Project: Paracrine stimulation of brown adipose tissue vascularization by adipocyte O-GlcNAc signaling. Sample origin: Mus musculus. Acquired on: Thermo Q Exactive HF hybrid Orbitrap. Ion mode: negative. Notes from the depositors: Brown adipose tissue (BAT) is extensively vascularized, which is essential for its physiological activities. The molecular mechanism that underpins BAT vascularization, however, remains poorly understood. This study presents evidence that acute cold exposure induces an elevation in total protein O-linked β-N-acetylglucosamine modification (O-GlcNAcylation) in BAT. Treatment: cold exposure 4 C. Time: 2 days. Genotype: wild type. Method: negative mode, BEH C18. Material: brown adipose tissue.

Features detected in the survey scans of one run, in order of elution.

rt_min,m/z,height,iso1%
2.61,220.0648,2.0e4,-
2.62,281.1075,1.0e5,-
2.63,188.0929,1.4e4,-
2.65,130.0874,2.1e5,-
2.65,158.9787,1.4e5,-
2.65,75.0087,1.3e5,-
2.65,116.0717,8.5e4,-
2.68,302.1178,2.5e4,15
2.69,175.9687,1.3e4,-
2.70,277.0594,6.3e4,9
2.70,601.3315,1.5e4,-
2.71,241.0829,1.5e5,8
2.71,287.0882,9.8e4,12
2.71,161.0456,8.8e4,-
2.71,304.0785,7.4e4,10
2.72,991.2138,7.3e4,33
2.72,191.0198,6.5e4,6
2.72,145.0507,1.7e4,-
2.72,116.0717,9.4e4,-
2.72,158.0824,4.7e4,10
2.72,294.1126,1.8e4,-
2.72,805.1489,1.5e4,32
2.73,402.0690,1.4e4,-
2.74,235.1087,1.4e4,-
2.75,172.9915,3.5e5,6
2.75,341.0846,3.2e4,11
2.76,164.0718,1.1e5,-
2.76,257.9688,1.8e4,-
2.77,112.9857,1.1e5,-
2.77,178.0510,8.6e4,-
2.77,187.0976,8.3e4,12
2.77,138.0561,6.8e4,8
2.77,432.1033,1.7e4,-
2.78,243.0807,1.5e4,-
2.78,129.0558,6.3e4,7
2.78,288.9362,2.3e4,-
2.78,469.2777,1.8e4,20
2.79,137.0245,9.2e4,7
2.79,304.9138,2.3e4,-
2.79,93.0346,2.3e4,-
